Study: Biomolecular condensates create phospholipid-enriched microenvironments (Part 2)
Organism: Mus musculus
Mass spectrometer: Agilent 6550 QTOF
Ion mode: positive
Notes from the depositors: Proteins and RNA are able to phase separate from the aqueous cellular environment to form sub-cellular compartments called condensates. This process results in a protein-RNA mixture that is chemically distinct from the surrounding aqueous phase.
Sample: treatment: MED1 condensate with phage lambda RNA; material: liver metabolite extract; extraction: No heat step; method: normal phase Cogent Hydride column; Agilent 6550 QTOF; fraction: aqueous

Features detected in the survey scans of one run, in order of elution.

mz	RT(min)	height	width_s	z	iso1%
166.1	26.55	2.9e3	4	-	-
230.1	26.55	2.9e3	9	-	-
141.1	26.55	2.9e3	7	-	-
368.0	26.55	2.8e3	12	-	-
163.1	26.55	2.5e3	8	-	-
115.1	26.57	2.8e4	6	-	-
128.1	26.57	2.1e4	6	-	-
110.1	26.57	1.6e4	6	-	-
85.1	26.57	1.6e4	4	-	-
86.1	26.57	1.6e4	5	-	-
142.1	26.57	1.4e4	5	-	-
126.1	26.57	1.4e4	7	-	-
123.1	26.57	1.3e4	6	-	-
109.1	26.57	1.3e4	6	-	-
161.1	26.57	1.1e4	5	-	-
122.1	26.57	1.1e4	17	-	-
167.1	26.57	9.0e3	6	-	-
168.1	26.57	7.8e3	5	-	-
182.2	26.57	6.2e3	5	-	-
133.1	26.57	5.3e3	15	-	-
95.0	26.57	5.1e3	7	-	-
151.1	26.57	4.7e3	13	-	-
292.2	26.57	4.6e3	6	-	-
114.1	26.57	4.1e3	5	-	-
144.1	26.57	3.1e3	8	-	-
265.1	26.58	2.2e4	5	-	-
246.2	26.58	2.0e4	9	1	18
189.2	26.58	1.2e4	6	-	-
154.1	26.58	1.1e4	5	-	-
850.9	26.58	1.0e4	11	-	-
203.1	26.58	8.5e3	7	-	-
852.9	26.58	6.9e3	11	-	-
164.1	26.58	6.9e3	8	-	-
98.1	26.58	6.2e3	4	-	-
217.1	26.58	4.5e3	14	-	-
197.2	26.58	4.3e3	5	-	-
142.1	26.58	3.7e3	9	-	-
196.2	26.58	3.7e3	5	-	-
204.2	26.58	3.1e3	4	-	-
205.2	26.58	3.0e3	7	-	-
239.2	26.58	2.9e3	9	-	-
232.2	26.58	2.9e3	9	-	-
320.2	26.60	8.5e3	5	-	-
153.1	26.60	6.2e3	10	-	-
834.9	26.60	5.0e3	13	-	-
298.2	26.60	5.0e3	7	-	-
315.2	26.60	4.1e3	6	-	-
341.3	26.60	2.6e3	5	-	-
72.1	26.60	2.4e3	5	-	-
255.2	26.62	6.0e3	16	-	-
739.0	26.62	5.8e3	7	-	-
777.0	26.62	5.7e3	11	-	-
814.9	26.62	4.3e3	10	-	-
287.2	26.62	4.1e3	16	-	-
355.0	26.62	3.6e3	8	-	-
796.9	26.62	3.5e3	6	-	-
1105.0	26.62	2.4e3	4	-	-
311.3	26.62	2.2e3	4	-	-
775.0	26.63	1.5e4	9	1	27
812.9	26.63	7.4e3	8	-	-
399.3	26.63	2.6e3	5	-	-
300.3	26.63	2.3e3	4	-	-
427.4	26.63	1.9e3	5	-	-
119.1	26.65	1.9e4	40	-	-
737.0	26.65	1.5e4	11	1	35
153.1	26.65	1.0e4	6	-	-
161.1	26.65	7.1e3	5	-	-
180.1	26.65	6.8e3	8	-	-
133.1	26.65	4.7e3	8	-	-
357.3	26.65	4.4e3	8	-	-
343.3	26.65	4.0e3	8	-	-
273.2	26.65	3.1e3	6	-	-
413.3	26.65	3.0e3	6	-	-
188.1	26.65	2.8e3	14	-	-
383.3	26.65	2.7e3	6	-	-
359.3	26.65	2.1e3	4	-	-
191.2	26.65	2.0e3	5	-	-
383.3	26.67	1.4e4	16	1	27
461.4	26.67	1.2e4	13	1	25
384.0	26.67	1.1e4	21	-	-
192.1	26.67	1.0e4	11	-	-
759.0	26.67	8.1e3	8	-	-
721.0	26.67	7.9e3	10	-	-
259.1	26.67	7.6e3	8	-	-
128.1	26.67	6.1e3	4	-	-
1067.1	26.67	4.5e3	7	-	-
329.2	26.67	4.2e3	6	-	-
327.3	26.67	3.9e3	7	-	-
231.1	26.67	3.6e3	7	-	-
313.2	26.67	2.9e3	7	-	-
699.1	26.68	2.5e4	14	1	25
247.1	26.68	1.5e4	9	-	-
449.3	26.68	1.4e4	20	1	34
129.1	26.68	1.2e4	11	-	-
1029.1	26.68	8.3e3	10	1	39
433.2	26.68	6.9e3	4	-	-
86.1	26.68	5.7e3	5	-	-
191.1	26.68	4.8e3	10	-	-
235.1	26.68	3.8e3	7	-	-
462.1	26.70	1.2e4	5	-	-
